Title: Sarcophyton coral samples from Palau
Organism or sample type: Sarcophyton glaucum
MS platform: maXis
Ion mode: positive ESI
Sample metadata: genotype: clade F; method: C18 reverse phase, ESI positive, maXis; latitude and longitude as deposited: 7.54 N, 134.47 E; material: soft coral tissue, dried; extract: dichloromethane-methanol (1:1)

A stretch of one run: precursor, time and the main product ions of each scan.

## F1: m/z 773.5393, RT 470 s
strong (>30%): 184.0522
medium (5-30%): 93.0381 107.0565 119.0573 121.0733 133.0745 135.0913 147.0910 149.1086 175.0516 175.1263 215.1611 217.1765 389.2386 403.2562 473.3016 677.4943 695.5060

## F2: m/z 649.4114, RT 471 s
strong (>30%): 203.0870 333.1950 373.2289
medium (5-30%): 151.0516 163.0526 165.0683 177.0705 191.0867 204.0907 273.1702 283.1557 301.1682 302.1712 334.1998 374.2326 503.4996 522.5219 523.5250

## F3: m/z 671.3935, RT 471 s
strong (>30%): 339.1829 671.3927
medium (5-30%): 340.1858 355.1786 356.1828 669.4153
weak (<5%): 262.2390 299.1473 341.1965 353.1643 353.2005 354.2064 357.1955 528.5103 546.5170 627.4005 628.4020 653.3834

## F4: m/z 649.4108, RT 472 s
strong (>30%): 203.0868 333.1963 373.2287 522.5207 523.5250
medium (5-30%): 163.0523 165.0655 177.0690 204.0905 205.1047 265.2549 273.1677 283.1563 301.1669 367.1795 374.2332 503.4968 521.5084

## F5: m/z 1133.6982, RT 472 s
strong (>30%): 1131.6841 1133.6917
medium (5-30%): 487.2429 815.4754 816.4774
weak (<5%): 135.0909 217.1755 488.2505 505.2515 721.4433 745.4079 747.4197 761.4734 763.4233 764.4280 817.4810 1019.6469 1020.6522

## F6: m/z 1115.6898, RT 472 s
strong (>30%): 797.4633 1113.6733 1115.6758
medium (5-30%): 135.0911 147.0901 203.1592 269.2107 297.1716 315.1865 463.2422 475.2408 717.4512 745.4103 763.4219 764.4281 798.4678 1019.6430 1020.6465

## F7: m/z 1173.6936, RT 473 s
strong (>30%): 1173.6929
medium (5-30%): 857.4906
weak (<5%): 104.0755 184.0468 226.9362 341.2015 407.1762 486.3113 555.3406 625.4332 725.4135 815.4684 815.5282 855.4628 856.4700 858.4889 859.5031 1171.6794

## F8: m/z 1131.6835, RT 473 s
strong (>30%): 815.4737 1131.6818
medium (5-30%): 816.4796 817.4833
weak (<5%): 217.1766 257.1314 259.1502 297.1700 315.1863 339.1792 487.2399 505.2605 735.4775 746.4245 763.4191 1127.7405 1129.6827 1129.7322

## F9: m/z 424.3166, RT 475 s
strong (>30%): 424.3149
medium (5-30%): 137.0552 168.0541 360.3170
weak (<5%): 125.0327 149.1106 154.9841 169.0542 173.0717 175.0933 184.0509 192.1150 205.0654 209.0577 209.1173 220.1506 409.2908

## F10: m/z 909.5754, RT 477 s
strong (>30%): 909.5756
medium (5-30%): 459.3084 849.5605 850.5535 851.5657 852.5582 906.5341
weak (<5%): 184.0519 390.0271 441.2177 460.3052 473.2396 473.2934 501.2537 502.2411 627.3128 905.5290 907.5509

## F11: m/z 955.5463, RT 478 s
strong (>30%): 955.5467
medium (5-30%): 679.3316
weak (<5%): 339.1812 347.0859 355.1801 357.1940 405.1308 517.2759 541.3700 625.4244 637.3909 639.4055 641.4120 653.4109 680.3367 793.4890 794.4930 953.6014

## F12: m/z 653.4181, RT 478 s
strong (>30%): 367.1801 653.4178
medium (5-30%): 339.1852 341.1937 355.1773 368.1824
weak (<5%): 84.9957 135.0906 147.0575 197.1141 333.1620 339.2412 340.1880 356.1863 357.1906 369.1844 373.1939 651.4092

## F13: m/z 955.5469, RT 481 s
strong (>30%): 955.5442
medium (5-30%): 541.3712 653.3129
weak (<5%): 184.0506 355.1772 390.0264 440.3124 542.3718 623.4013 624.4188 625.4175 639.4019 640.4126 641.4114 654.3143 705.3474 706.3492 793.4855

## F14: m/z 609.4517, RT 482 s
strong (>30%): 541.3691 542.3727
medium (5-30%): 117.0406 131.0573 133.0734 135.0896 147.0924 157.0786 159.0939 173.1121 175.1257 201.1432 307.1685 307.2118 337.1713 355.1773 543.3763 607.4011

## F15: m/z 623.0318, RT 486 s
strong (>30%): 339.1823 540.0039 623.0312
medium (5-30%): 289.9292 331.9445 338.1742 340.1872 351.9499 393.9631 413.9704 415.9640 455.9830 475.9898 477.9855 541.0059 558.0169
weak (<5%): 269.9222 457.9789

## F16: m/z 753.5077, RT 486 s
strong (>30%): 465.2577 467.2724 468.2760 753.5074
medium (5-30%): 319.2126 339.1819 361.2643 362.2690 466.2609 469.2823 751.4940
weak (<5%): 184.0527 203.1597 340.1812 392.2837 435.2835 470.2841 750.4780

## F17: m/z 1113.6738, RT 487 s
strong (>30%): 1113.6716
medium (5-30%): 761.4078 797.4689 1111.6562
weak (<5%): 104.0785 135.0548 343.2075 487.2462 513.2655 541.3687 571.2932 625.4258 639.4066 653.3994 763.4220 767.4734 798.4600 799.4686

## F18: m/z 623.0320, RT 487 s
strong (>30%): 339.1831 477.9854 540.0042 558.0145 623.0320
medium (5-30%): 289.9297 331.9435 340.1875 351.9518 393.9640 413.9691 415.9666 455.9832 457.9780 475.9883 478.9837 541.0085
weak (<5%): 353.9455

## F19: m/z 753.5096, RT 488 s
strong (>30%): 467.2715 468.2772 753.5091
medium (5-30%): 319.2124 465.2562 469.2803 751.4905
weak (<5%): 184.0535 297.1331 320.2155 361.2652 392.2871 750.4829

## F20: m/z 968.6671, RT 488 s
strong (>30%): 544.3608 968.6659
medium (5-30%): 104.0765 314.0904 545.3669 562.3746 563.3738
weak (<5%): 132.0764 251.1596 315.0882 329.1973 343.2163 541.3802 546.3680 564.3817 625.4276 641.4234 655.3928

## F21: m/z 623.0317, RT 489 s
strong (>30%): 477.9858 540.0035 623.0319
medium (5-30%): 289.9303 331.9446 339.1826 340.1885 351.9513 393.9639 413.9687 415.9648 455.9834 457.9762 475.9885 541.0046 558.0142
weak (<5%): 395.9579 559.0181

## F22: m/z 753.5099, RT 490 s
strong (>30%): 465.2572 466.2608 467.2711 750.4838 751.4916 753.5092
medium (5-30%): 184.0536 297.1336 307.2907 317.1979 319.2162 339.1843 361.2653 362.2719 392.2811 468.2763 469.2831 749.4839

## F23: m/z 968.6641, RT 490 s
strong (>30%): 544.3621 968.6650
medium (5-30%): 104.0750 132.0756 314.0870 545.3660 546.3723 562.3729 563.3735
weak (<5%): 226.9394 333.2291 367.1801 564.3828 625.4178 653.4154 654.4223 655.4208 658.4337

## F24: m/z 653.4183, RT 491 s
strong (>30%): 367.1790 653.4174
medium (5-30%): 368.1828
weak (<5%): 369.1864

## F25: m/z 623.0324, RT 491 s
strong (>30%): 477.9852 540.0031 623.0323
medium (5-30%): 331.9433 339.1818 351.9510 393.9635 413.9718 415.9662 455.9812 475.9880 541.0046 558.0156
weak (<5%): 291.9267 457.9809 478.9814 607.4117

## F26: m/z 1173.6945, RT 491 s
strong (>30%): 1173.6893
medium (5-30%): 857.4848
weak (<5%): 259.1526 339.1761 487.2398 541.3761 542.3725 543.3911 625.4203 653.4144 654.4233 745.4085 805.4258 815.4769 858.4861 859.4995 981.5826 1171.6857

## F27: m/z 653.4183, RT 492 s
strong (>30%): 367.1794
medium (5-30%): 368.1824 653.4178
weak (<5%): 369.1859

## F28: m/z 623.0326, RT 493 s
strong (>30%): 477.9846 540.0038 623.0310
medium (5-30%): 331.9440 339.1826 351.9526 393.9633 413.9702 415.9665 455.9828 475.9917 541.0054 558.0147 607.4101
weak (<5%): 289.9297 291.9290 340.1871 353.9489

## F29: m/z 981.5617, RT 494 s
strong (>30%): 981.5616
medium (5-30%): 679.3317
weak (<5%): 339.1800 341.2007 353.1600 355.1795 367.1825 486.2976 623.4117 625.4227 665.4360 667.3932 671.3959 705.3505 977.6373 978.6674 979.6085 979.6657

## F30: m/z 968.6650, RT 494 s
strong (>30%): 544.3608 968.6642
medium (5-30%): 104.0766 314.0892 545.3629 562.3703 563.3730 625.4199
weak (<5%): 132.0742 339.1849 546.3650 564.3809 626.4221 653.4187 655.4034 671.4217 965.6271 965.7090

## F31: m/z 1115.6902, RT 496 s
strong (>30%): 259.1529 487.2445 488.2456
medium (5-30%): 135.0903 147.0914 269.2132 417.1968 489.2554 505.2552 731.3968 743.4695 761.4767 762.4871 763.4260 764.4288 1001.6335 1019.6484 1115.6903

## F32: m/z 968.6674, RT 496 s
strong (>30%): 544.3614 968.6656
medium (5-30%): 104.0763 314.0889 545.3670 546.3660 562.3738 563.3729
weak (<5%): 132.0740 184.0514 371.1731 373.1959 564.3710 623.4008 624.4025 627.4421 641.4260 655.3806

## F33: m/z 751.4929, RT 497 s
strong (>30%): 467.2729 751.4940
medium (5-30%): 184.0515 339.1846 361.2637 465.2572 466.2624 468.2750 749.4741
weak (<5%): 307.2870 317.1991 319.2150 340.1888 449.2685 469.2785 748.6163

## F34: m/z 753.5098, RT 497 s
strong (>30%): 467.2719 753.5074
medium (5-30%): 361.2646 465.2559 468.2767 469.2815 751.4944
weak (<5%): 184.0511 319.2134 339.1835 362.2659 466.2643 485.2818 750.4850

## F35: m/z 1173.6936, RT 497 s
strong (>30%): 1173.6920
medium (5-30%): 857.4849 858.4924
weak (<5%): 104.0764 184.0517 337.2019 339.1787 505.2612 528.3188 609.4152 623.4010 625.4187 626.4243 672.4111 859.4987 981.5519 1155.6971 1171.6863

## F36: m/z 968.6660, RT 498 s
strong (>30%): 544.3613 968.6643
medium (5-30%): 104.0782 314.0862 545.3663 546.3692 562.3715 563.3779 625.4189
weak (<5%): 132.0758 315.0908 339.1823 371.1743 564.3721 623.3978 626.4254 641.4179

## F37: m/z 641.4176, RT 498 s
strong (>30%): 355.1781 641.4177
medium (5-30%): 262.2383 280.2498 339.1817 356.1817 500.4809 502.4928 518.4880 520.5049 639.4068
weak (<5%): 264.2531 309.2071 340.1856 357.1856 501.4795

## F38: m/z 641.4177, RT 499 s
strong (>30%): 355.1788 641.4172
medium (5-30%): 262.2383 356.1816 357.1889 500.4810 518.4890
weak (<5%): 280.2504 339.1828 501.4801 502.4929 519.4925 520.5074 639.4116

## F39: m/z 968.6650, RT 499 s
strong (>30%): 544.3599 968.6647
medium (5-30%): 104.0767 314.0900 545.3622 546.3639 562.3725 563.3753
weak (<5%): 132.0770 355.1789 369.1924 371.1693 625.4211 641.4255 642.4155 653.4106 965.5873 965.6500

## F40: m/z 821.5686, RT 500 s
strong (>30%): 184.0513 262.2387 286.0547 803.5570 804.5652
medium (5-30%): 184.0152 243.0092 245.2111 263.2405 268.0437 280.2502 500.4810 518.4916 519.4915 548.2987 760.5128 761.5203 805.5706

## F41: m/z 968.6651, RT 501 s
strong (>30%): 544.3620 968.6642
medium (5-30%): 104.0767 314.0886 545.3655 546.3661 562.3730 563.3760
weak (<5%): 132.0761 316.0909 339.1822 355.1820 547.3679 625.4206 653.4179 655.3851 699.4664 966.6326

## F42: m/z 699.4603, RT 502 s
strong (>30%): 411.2072 697.4357 699.4648
medium (5-30%): 101.0408 147.0908 161.1077 175.0527 184.0527 189.0673 231.1190 341.2075 355.1770 368.1800 381.1941 412.2108 451.2769 639.3907 696.4638

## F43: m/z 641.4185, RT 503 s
strong (>30%): 262.2385 355.1787 500.4789 502.4918 518.4914 520.5052 641.4174
medium (5-30%): 264.2557 280.2496 339.1833 341.1968 356.1795 357.1944 388.1944 501.4833 519.4899 638.4938 639.4099

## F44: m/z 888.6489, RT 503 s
strong (>30%): 104.0768 184.0515 482.3586 701.6099 888.6499
medium (5-30%): 375.2904 483.3538 510.3904 518.4935 520.5051 702.6147 870.6313 871.6500 885.7079 886.6238
weak (<5%): 309.2279 511.3952 872.6307

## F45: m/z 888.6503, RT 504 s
strong (>30%): 104.0766 184.0527 701.6111 888.6512
medium (5-30%): 305.2016 482.3571 483.3589 502.4996 503.5046 510.3884 511.3896 518.4927 520.5036 521.5108 702.6132 703.6188 870.6368 886.6268

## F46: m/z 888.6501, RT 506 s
strong (>30%): 104.0755 184.0528 482.3561 510.3880 701.6075 888.6539
medium (5-30%): 207.9809 305.1956 483.3611 511.3900 520.5070 702.6152 826.5244 827.5195 870.6449 885.5226 885.6104 886.6179

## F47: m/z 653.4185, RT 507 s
strong (>30%): 367.1794 653.4181
medium (5-30%): 368.1802
weak (<5%): 84.9942 135.0909 147.0904 323.1866 336.3173 337.1669 339.1828 339.2413 341.1982 353.1703 355.1781 357.1960 369.1847 650.4825 651.4178

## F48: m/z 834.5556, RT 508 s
strong (>30%): 184.0515 305.1982 631.5311 632.5322 649.5394 832.5864
medium (5-30%): 85.0687 104.0756 141.1388 183.1876 306.2014 309.3053 499.3451 650.5363 775.5278 831.5403 832.5077 834.5443

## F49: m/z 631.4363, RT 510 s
strong (>30%): 262.2387 486.4632 487.4639 504.4745 505.4770 629.4435
medium (5-30%): 81.0363 145.0756 179.0844 223.0439 263.2395 266.2340 353.1631 355.1796 628.4393 628.5115 628.6145 629.3816

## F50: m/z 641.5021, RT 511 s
strong (>30%): 260.2224 498.4647 499.4663 500.4779 516.4745 517.4777 518.4901
medium (5-30%): 95.0530 262.2368 264.2509 280.2494 334.2996 341.1963 355.1795 502.4908 519.4906 520.5055 639.3975

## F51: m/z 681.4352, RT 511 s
strong (>30%): 399.2061 681.4349
medium (5-30%): 175.0525 339.1851 369.1980 400.2114 429.2205 621.4094 625.4229
weak (<5%): 121.0743 135.0899 137.0322 189.0700 203.0875 626.4232 678.4395 679.4754 679.5829

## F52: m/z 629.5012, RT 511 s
strong (>30%): 339.1840 340.1865 355.0602 486.4641 504.4738 626.4284 627.4318
medium (5-30%): 223.0470 225.0269 262.2383 266.2332 284.9970 299.0498 341.1930 356.0634 359.0192 487.4684 505.4771

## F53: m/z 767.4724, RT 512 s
strong (>30%): 184.0523 767.4724
medium (5-30%): 491.2577 492.2653 517.2728
weak (<5%): 119.0562 124.9719 133.0725 161.1077 185.0543 215.1618 331.2149 339.1842 518.2799 519.2739 625.4152 765.4789 765.5150

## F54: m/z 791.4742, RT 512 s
strong (>30%): 791.4741
medium (5-30%): 184.0524 515.2583 517.2740
weak (<5%): 146.9551 185.0560 243.0649 456.3947 467.2692 509.2882 516.2611 518.2747 607.5021 735.5316 788.5616 788.6705 789.5020 789.5530

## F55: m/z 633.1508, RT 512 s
strong (>30%): 633.1483
medium (5-30%): 179.0853 262.2410 486.4643 487.4684 504.4718 505.4751 631.4461
weak (<5%): 133.0747 159.0937 266.2313 301.0450 321.1758 333.1904 355.1804 356.0597 357.0568 488.4735

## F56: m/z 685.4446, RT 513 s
strong (>30%): 399.2070 685.4463
medium (5-30%): 339.1836 397.1876 400.2105 682.4275 682.6047 683.4301
weak (<5%): 325.1994 355.1797 367.1759 369.2299 401.2148 625.4171 682.4786 682.5355 683.5146 683.5977

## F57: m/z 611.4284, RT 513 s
strong (>30%): 337.1670 355.1786 611.4277
medium (5-30%): 159.0925 338.1692 356.1815 593.4205 594.4191
weak (<5%): 133.0756 157.0747 211.1317 297.1734 339.1789 355.0599 356.0578 357.1936 359.2137 609.4149

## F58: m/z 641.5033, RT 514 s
strong (>30%): 260.2228 262.2390 498.4657 500.4789 516.4733 517.4767 518.4905
medium (5-30%): 256.2484 264.2526 280.2505 334.2997 339.1837 355.1813 499.4661 501.4798 502.4937 519.4951 520.5077

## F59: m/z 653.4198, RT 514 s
strong (>30%): 367.1799 653.4186
medium (5-30%): 84.9954 339.1832 339.2458 353.1601 355.1797 368.1838
weak (<5%): 147.9888 185.1082 239.2267 328.1705 338.1730 340.1849 353.2005 369.1869 398.3196 651.4454

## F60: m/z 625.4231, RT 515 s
strong (>30%): 622.0285
medium (5-30%): 339.1828 477.9845 540.0039 558.0137 623.0312 625.4224
weak (<5%): 331.9435 340.1867 393.9625 413.9691 455.9833 475.9904 541.0055
